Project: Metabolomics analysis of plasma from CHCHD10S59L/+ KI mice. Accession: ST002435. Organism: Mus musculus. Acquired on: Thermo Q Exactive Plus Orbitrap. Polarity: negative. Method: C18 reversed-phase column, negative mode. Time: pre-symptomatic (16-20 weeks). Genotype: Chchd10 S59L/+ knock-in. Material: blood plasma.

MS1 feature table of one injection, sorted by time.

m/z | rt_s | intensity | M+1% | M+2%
232.119 | 518 | 5.6e5 | - | -
128.034 | 518 | 5.1e5 | - | -
123.080 | 518 | 4.6e5 | - | -
672.308 | 518 | 3.9e5 | - | -
299.065 | 518 | 3.8e5 | - | -
135.894 | 518 | 3.7e5 | - | -
110.975 | 518 | 3.5e5 | - | -
82.717 | 518 | 1.7e5 | - | -
598.303 | 518 | 1.1e6 | 38 | -
246.069 | 518 | 1.1e6 | - | -
659.273 | 518 | 9.8e5 | - | -
169.086 | 518 | 9.4e5 | - | -
270.075 | 518 | 9.3e5 | - | -
302.034 | 518 | 7.9e5 | - | -
616.276 | 518 | 6.7e5 | - | -
117.918 | 518 | 6.2e5 | - | -
800.389 | 518 | 5.8e5 | 81 | -
666.291 | 518 | 5.0e5 | - | -
118.926 | 518 | 4.8e5 | - | -
165.019 | 518 | 4.8e5 | - | -
307.010 | 518 | 4.8e5 | - | -
185.912 | 518 | 4.1e5 | - | -
319.981 | 518 | 4.0e5 | - | -
186.444 | 518 | 3.9e5 | - | -
453.176 | 518 | 3.9e5 | - | -
97.065 | 518 | 3.3e5 | - | -
257.151 | 518 | 3.1e5 | - | -
185.785 | 518 | 2.3e5 | - | -
71.012 | 518 | 2.2e5 | - | -
136.891 | 518 | 8.5e5 | - | -
391.188 | 518 | 8.1e5 | - | -
321.978 | 518 | 6.1e5 | - | -
271.130 | 518 | 4.7e5 | - | -
119.034 | 518 | 4.5e5 | - | -
504.178 | 518 | 4.4e5 | - | -
475.160 | 518 | 4.3e5 | - | -
312.060 | 518 | 3.7e5 | - | -
418.199 | 518 | 3.6e5 | - | -
58.004 | 518 | 3.0e5 | - | -
284.045 | 518 | 1.2e6 | - | -
518.157 | 518 | 1.0e6 | - | -
613.267 | 518 | 6.9e5 | 59 | -
305.034 | 518 | 4.8e5 | - | -
326.032 | 518 | 4.3e5 | - | -
245.075 | 518 | 4.1e5 | - | -
323.976 | 518 | 3.5e5 | - | -
271.092 | 518 | 2.9e5 | - | -
479.178 | 518 | 2.7e5 | - | -
288.038 | 519 | 6.8e5 | - | -
411.191 | 519 | 6.0e5 | - | -
473.157 | 519 | 4.2e5 | - | -
531.192 | 519 | 3.9e5 | - | -
186.314 | 519 | 3.9e5 | - | -
441.209 | 519 | 2.4e5 | - | -
387.166 | 519 | 7.3e5 | - | -
217.071 | 519 | 6.8e5 | - | -
117.018 | 519 | 5.0e5 | - | -
457.161 | 519 | 4.0e5 | - | -
269.024 | 519 | 3.0e5 | - | -
604.320 | 519 | 1.1e6 | - | -
525.175 | 520 | 5.0e5 | - | -
166.058 | 520 | 2.3e5 | - | -
100.925 | 520 | 2.1e5 | - | -
132.867 | 520 | 5.5e5 | - | -
413.170 | 520 | 4.5e5 | - | -
58.004 | 520 | 3.7e5 | - | -
180.066 | 520 | 3.0e5 | - | -
331.036 | 520 | 1.2e6 | - | -
270.067 | 520 | 1.1e6 | - | -
274.130 | 520 | 2.4e5 | - | -
377.042 | 521 | 1.0e6 | - | -
363.063 | 521 | 6.5e5 | - | -
186.048 | 521 | 4.7e5 | - | -
390.076 | 521 | 4.5e5 | - | -
334.045 | 521 | 2.4e5 | - | -
565.223 | 521 | 1.9e5 | - | -
224.056 | 521 | 1.1e6 | 24 | -
384.059 | 521 | 5.0e5 | - | -
540.140 | 521 | 2.0e5 | - | -
233.106 | 521 | 1.8e5 | - | -
242.049 | 521 | 8.0e5 | - | -
96.959 | 521 | 7.3e5 | - | -
160.040 | 521 | 5.7e5 | - | -
298.128 | 521 | 3.4e5 | - | -
215.111 | 521 | 2.3e5 | - | -
297.005 | 521 | 7.8e5 | - | -
315.042 | 522 | 3.4e5 | - | -
276.091 | 522 | 2.9e5 | - | -
303.018 | 522 | 2.5e5 | - | -
282.096 | 522 | 2.0e5 | - | -
215.002 | 522 | 3.6e5 | - | -
167.032 | 522 | 3.2e5 | - | -
118.926 | 522 | 3.2e5 | - | -
261.008 | 522 | 1.9e5 | - | -
227.092 | 523 | 4.7e5 | - | -
103.919 | 523 | 4.5e5 | - | -
253.029 | 523 | 2.8e5 | - | -
211.918 | 524 | 2.8e5 | - | -
240.124 | 524 | 9.9e5 | - | -
103.919 | 524 | 6.0e5 | - | -
113.925 | 524 | 1.0e6 | - | -
220.061 | 524 | 2.4e5 | 20 | -
198.936 | 524 | 1.8e5 | - | -
248.150 | 525 | 1.1e6 | 14 | -
207.931 | 525 | 1.1e6 | 4 | -
238.122 | 525 | 5.9e5 | 14 | 34
302.070 | 525 | 3.6e5 | - | -
225.897 | 525 | 2.4e5 | - | -
241.127 | 525 | 1.8e5 | - | -
224.106 | 525 | 3.1e5 | - | -
177.956 | 525 | 3.0e5 | - | -
239.903 | 525 | 2.4e5 | - | -
308.073 | 525 | 2.3e5 | - | -
302.057 | 525 | 2.1e5 | - | -
145.923 | 525 | 1.8e5 | - | -
333.120 | 525 | 3.4e5 | 19 | -
230.056 | 525 | 1.9e5 | - | -
168.835 | 525 | 1.9e5 | - | -
231.087 | 525 | 1.8e5 | - | -
196.010 | 525 | 5.7e5 | 8 | -
118.926 | 526 | 3.1e5 | - | -
170.832 | 526 | 2.8e5 | - | -
454.239 | 527 | 1.7e5 | - | -
300.157 | 527 | 7.3e5 | - | -
375.956 | 527 | 2.1e5 | - | -
144.922 | 527 | 1.1e6 | - | -
314.173 | 527 | 5.4e5 | 17 | -
459.094 | 527 | 3.9e5 | 28 | -
259.014 | 528 | 2.8e5 | - | -
287.114 | 528 | 2.6e5 | - | -
215.092 | 528 | 2.0e5 | - | -
334.982 | 528 | 7.0e5 | - | -
116.049 | 528 | 5.2e5 | - | -
328.965 | 528 | 4.7e5 | 12 | -
372.193 | 528 | 3.7e5 | 20 | -
282.969 | 528 | 1.9e5 | - | -
120.044 | 529 | 9.0e5 | 7 | -
258.146 | 529 | 4.0e5 | 19 | -
232.023 | 529 | 3.8e5 | - | -
136.039 | 529 | 2.0e5 | - | -
196.134 | 529 | 1.8e5 | - | -
427.082 | 529 | 1.7e5 | - | -
313.152 | 529 | 3.6e5 | - | -
248.117 | 529 | 2.7e5 | - | -
144.922 | 529 | 1.1e6 | - | -
118.926 | 529 | 3.4e5 | - | -
315.107 | 529 | 1.9e5 | - | -
265.031 | 529 | 1.8e5 | - | -
188.035 | 530 | 3.9e5 | - | -
227.112 | 530 | 3.5e5 | - | -
184.097 | 530 | 9.2e5 | - | -
274.070 | 530 | 6.9e5 | 12 | -
313.081 | 530 | 3.7e5 | 17 | -
265.130 | 530 | 1.9e5 | - | -
294.096 | 530 | 2.5e5 | - | -
164.071 | 531 | 2.7e5 | - | -
211.097 | 532 | 1.9e5 | - | -
456.201 | 532 | 5.4e5 | 24 | -
488.227 | 532 | 9.3e5 | 22 | 6
207.066 | 532 | 5.5e5 | 17 | -
244.119 | 532 | 3.1e5 | 18 | -
310.134 | 533 | 4.2e5 | - | -
278.107 | 533 | 3.6e5 | - | -
245.103 | 533 | 2.8e5 | - | -
193.050 | 533 | 2.1e5 | - | -
171.946 | 533 | 1.8e5 | - | -
331.039 | 533 | 4.4e5 | - | -
294.989 | 533 | 2.9e5 | - | -
241.108 | 533 | 2.7e5 | - | -
447.094 | 533 | 2.5e5 | 28 | -
431.099 | 533 | 1.8e5 | 30 | -
256.119 | 534 | 2.1e5 | - | -
385.992 | 534 | 2.0e5 | 32 | -
318.005 | 534 | 7.8e5 | 15 | -
129.091 | 534 | 4.1e5 | 11 | -
413.118 | 534 | 3.1e5 | - | -
400.083 | 534 | 3.1e5 | - | -
391.136 | 534 | 9.3e5 | 20 | -
211.037 | 534 | 6.4e5 | 11 | -
385.118 | 534 | 3.8e5 | - | -
407.100 | 534 | 2.8e5 | 19 | -
290.010 | 534 | 2.3e5 | - | -
304.025 | 534 | 4.3e5 | - | -
109.065 | 534 | 3.3e5 | - | -
231.040 | 534 | 2.3e5 | - | -
325.022 | 535 | 5.4e5 | - | -
368.169 | 535 | 2.2e5 | - | -
275.008 | 535 | 1.9e5 | - | -
241.069 | 535 | 1.8e5 | - | -
390.152 | 535 | 1.8e5 | - | -
253.023 | 535 | 2.8e5 | - | -
130.086 | 535 | 2.5e5 | - | -
308.073 | 535 | 1.7e5 | - | -
118.926 | 535 | 3.1e5 | - | -
216.099 | 535 | 2.0e5 | - | -
279.026 | 535 | 1.8e5 | - | -
307.140 | 535 | 7.8e5 | 18 | -
243.124 | 535 | 2.1e5 | - | -
230.056 | 535 | 1.9e5 | - | -
393.010 | 535 | 1.8e5 | - | -
201.076 | 536 | 1.8e5 | - | -
274.070 | 537 | 2.8e5 | - | -
118.926 | 538 | 3.0e5 | - | -
299.114 | 538 | 1.8e5 | - | -
144.922 | 538 | 1.1e6 | - | -
229.108 | 538 | 7.6e5 | 13 | -
349.177 | 538 | 3.0e5 | 18 | -
184.097 | 538 | 8.0e5 | 12 | -
217.108 | 539 | 5.6e5 | - | -
234.970 | 539 | 2.8e5 | - | -
227.112 | 539 | 2.0e5 | - | -
252.085 | 539 | 1.8e5 | - | -
250.084 | 540 | 4.4e5 | - | -
164.071 | 540 | 2.8e5 | - | -
203.032 | 540 | 1.9e5 | - | -
199.097 | 540 | 2.8e5 | - | -
270.096 | 540 | 2.9e5 | - | -
228.124 | 540 | 1.9e5 | - | -
289.095 | 540 | 1.7e5 | - | -
326.123 | 540 | 2.3e5 | - | -
225.074 | 541 | 2.5e5 | - | -
115.075 | 541 | 3.7e5 | - | -
189.016 | 541 | 4.5e5 | - | -
220.955 | 542 | 3.9e5 | - | -
121.028 | 542 | 9.7e5 | 9 | -
249.958 | 542 | 1.9e5 | - | -
102.956 | 542 | 6.5e5 | - | -
250.988 | 542 | 2.3e5 | - | -
104.953 | 542 | 1.9e5 | - | -
114.933 | 542 | 5.4e5 | - | -
451.293 | 544 | 4.8e5 | 25 | -
257.093 | 544 | 4.0e5 | 18 | -
265.120 | 544 | 4.8e5 | - | -
259.014 | 544 | 3.0e5 | 12 | -
265.031 | 544 | 1.8e5 | - | -
240.028 | 545 | 3.3e5 | - | -
101.060 | 545 | 2.2e5 | - | -
130.065 | 545 | 1.9e5 | - | -
174.055 | 545 | 1.0e6 | 11 | -
190.050 | 545 | 7.9e5 | 12 | -
519.356 | 545 | 1.9e5 | 34 | -
218.046 | 545 | 3.9e5 | 13 | -
282.146 | 545 | 2.3e5 | 17 | -
304.188 | 545 | 2.0e5 | - | -
445.078 | 545 | 5.6e5 | 24 | -
227.129 | 546 | 1.8e5 | - | -
127.075 | 546 | 1.0e6 | 9 | -
275.104 | 546 | 5.6e5 | 20 | -
239.054 | 546 | 2.8e5 | - | -
356.199 | 546 | 1.8e5 | 32 | -
151.039 | 546 | 1.1e6 | 9 | -
118.926 | 547 | 3.3e5 | - | -
305.070 | 547 | 2.6e5 | 14 | -
281.115 | 547 | 9.5e5 | 17 | -
383.219 | 547 | 6.8e5 | 19 | -
373.190 | 547 | 3.4e5 | 28 | 35
159.102 | 547 | 3.3e5 | - | -
469.165 | 547 | 2.7e5 | 30 | -
231.124 | 547 | 1.8e5 | - | -
244.119 | 547 | 1.7e5 | - | -
194.045 | 548 | 7.5e5 | 10 | -
242.140 | 548 | 5.3e5 | 17 | -
218.082 | 548 | 1.0e6 | 17 | -
230.140 | 548 | 2.1e5 | 14 | -
273.008 | 549 | 7.5e5 | - | -
145.086 | 549 | 2.3e5 | - | -
118.926 | 549 | 3.1e5 | - | -
241.119 | 549 | 1.8e5 | - | -
114.933 | 550 | 6.0e5 | - | -
369.117 | 550 | 2.1e5 | 15 | -
237.040 | 550 | 2.3e5 | - | -
347.135 | 550 | 9.6e5 | 20 | 4
198.113 | 550 | 8.6e5 | 11 | -
457.165 | 550 | 2.2e5 | 30 | -
371.219 | 551 | 8.2e5 | 24 | -
361.190 | 551 | 2.9e5 | 20 | 34
212.129 | 551 | 2.2e5 | - | -
398.230 | 551 | 6.3e5 | 21 | -
204.066 | 552 | 1.2e6 | 12 | -
444.233 | 552 | 1.9e5 | 25 | -
304.081 | 552 | 4.5e5 | - | -
351.154 | 552 | 2.4e5 | - | -
272.054 | 552 | 2.3e5 | 14 | -
465.309 | 552 | 5.8e5 | 33 | -
224.129 | 552 | 2.7e5 | 16 | -
237.124 | 552 | 2.5e5 | 18 | -
228.124 | 553 | 8.1e5 | 13 | -
254.140 | 553 | 1.2e6 | 15 | -
164.926 | 554 | 4.4e5 | - | -
183.066 | 554 | 2.6e5 | - | -
322.128 | 554 | 1.8e5 | - | -
210.150 | 554 | 1.9e5 | - | -
201.113 | 555 | 5.3e5 | 12 | -
229.108 | 555 | 5.3e5 | - | -
310.128 | 555 | 1.9e5 | - | -
242.140 | 555 | 8.6e5 | 13 | -
289.039 | 555 | 6.2e5 | 12 | -
357.204 | 555 | 5.1e5 | 17 | -
198.149 | 555 | 5.1e5 | - | -
257.103 | 556 | 8.2e5 | 16 | -
114.933 | 556 | 5.4e5 | - | -
203.002 | 556 | 5.1e5 | 11 | -
118.926 | 556 | 3.3e5 | - | -
173.925 | 556 | 2.1e5 | - | -
227.092 | 557 | 8.2e5 | 14 | -
229.119 | 558 | 4.0e5 | 13 | -
202.072 | 558 | 1.8e5 | - | -
261.135 | 558 | 4.3e5 | - | -
245.103 | 558 | 4.5e5 | 13 | -
251.101 | 558 | 2.4e5 | - | -
355.224 | 558 | 6.2e5 | 28 | -
157.011 | 558 | 2.9e5 | - | -
117.918 | 559 | 4.9e5 | - | -
307.134 | 559 | 1.9e5 | - | -
245.151 | 560 | 2.3e5 | 14 | -
238.072 | 561 | 7.1e5 | - | -
263.090 | 561 | 9.2e5 | 13 | -
118.926 | 561 | 3.1e5 | - | -
331.078 | 561 | 1.9e5 | - | -
198.113 | 561 | 1.8e5 | - | -
485.107 | 561 | 2.6e5 | 33 | -
331.097 | 561 | 2.3e5 | 24 | -
130.086 | 562 | 2.6e5 | - | -
214.145 | 562 | 1.1e6 | 13 | -
308.112 | 562 | 3.5e5 | 17 | -
353.209 | 562 | 1.1e6 | 20 | -
167.034 | 562 | 5.1e5 | 9 | -
298.130 | 563 | 6.2e5 | - | -
118.926 | 563 | 3.0e5 | - | -
239.090 | 563 | 3.4e5 | 11 | -
268.974 | 563 | 2.8e5 | - | -
248.996 | 564 | 1.8e5 | - | -
612.332 | 564 | 2.4e5 | 63 | -
306.102 | 565 | 4.8e5 | 14 | -
118.926 | 565 | 3.1e5 | - | -
283.119 | 566 | 6.3e5 | 17 | -
257.101 | 566 | 6.2e5 | 13 | -
373.235 | 566 | 3.7e5 | 23 | -
171.102 | 566 | 2.2e5 | - | -
369.204 | 567 | 7.8e5 | 19 | -
455.150 | 567 | 3.5e5 | 31 | -
185.081 | 567 | 2.9e5 | - | -
285.182 | 567 | 7.3e5 | 17 | -
259.119 | 567 | 2.4e5 | - | -
222.111 | 567 | 1.7e5 | - | -
433.256 | 567 | 7.1e5 | 26 | -
336.105 | 567 | 2.6e5 | - | -
373.177 | 567 | 2.4e5 | 30 | -
210.150 | 567 | 1.1e6 | 15 | -
487.176 | 567 | 3.0e5 | 27 | -
190.928 | 567 | 2.5e5 | - | -
365.086 | 567 | 2.4e5 | 21 | -
269.013 | 567 | 2.1e5 | - | -
322.128 | 568 | 4.2e5 | 16 | -
391.201 | 568 | 2.0e5 | 25 | 31
229.108 | 568 | 2.6e5 | - | -
205.011 | 569 | 4.8e5 | - | -
231.088 | 569 | 4.4e5 | 13 | -
219.947 | 569 | 1.9e5 | - | -
93.033 | 570 | 4.0e5 | - | -
200.092 | 570 | 3.4e5 | 11 | -
118.926 | 570 | 3.4e5 | - | -
156.102 | 570 | 2.6e5 | - | -
230.082 | 570 | 2.9e5 | - | -
329.122 | 570 | 4.4e5 | - | -
184.915 | 570 | 2.4e5 | - | -
221.082 | 570 | 3.9e5 | - | -
220.098 | 571 | 1.8e5 | - | -
211.097 | 571 | 3.0e5 | - | -
258.171 | 571 | 1.8e5 | - | -
213.963 | 571 | 7.7e5 | - | -
299.162 | 572 | 1.1e6 | 16 | 4
114.933 | 572 | 5.8e5 | - | -
547.387 | 572 | 2.0e5 | 33 | -
238.072 | 573 | 1.1e6 | 15 | -
118.926 | 573 | 3.3e5 | - | -
471.181 | 573 | 9.2e5 | 29 | -
375.206 | 573 | 8.5e5 | 23 | 34
257.101 | 573 | 5.4e5 | - | -
92.025 | 573 | 4.2e5 | - | -
339.229 | 573 | 3.4e5 | - | -
453.223 | 574 | 4.0e5 | 24 | -
321.218 | 574 | 2.3e5 | - | -
168.102 | 574 | 2.2e5 | - | -
434.960 | 574 | 5.1e5 | 16 | -
311.112 | 574 | 2.1e5 | - | -
290.953 | 574 | 1.7e5 | - | -
360.955 | 575 | 1.1e6 | - | -
108.020 | 575 | 3.4e5 | - | -
552.971 | 575 | 2.5e5 | - | -
573.238 | 575 | 2.0e5 | - | -
110.975 | 575 | 6.3e5 | - | -
428.942 | 575 | 5.1e5 | - | -
159.102 | 575 | 3.8e5 | - | -
225.113 | 575 | 3.1e5 | - | -
366.972 | 576 | 1.2e6 | - | -
496.930 | 576 | 2.3e5 | - | -
245.103 | 576 | 1.9e5 | - | -
361.959 | 576 | 1.8e5 | - | -
171.982 | 576 | 3.5e5 | - | -
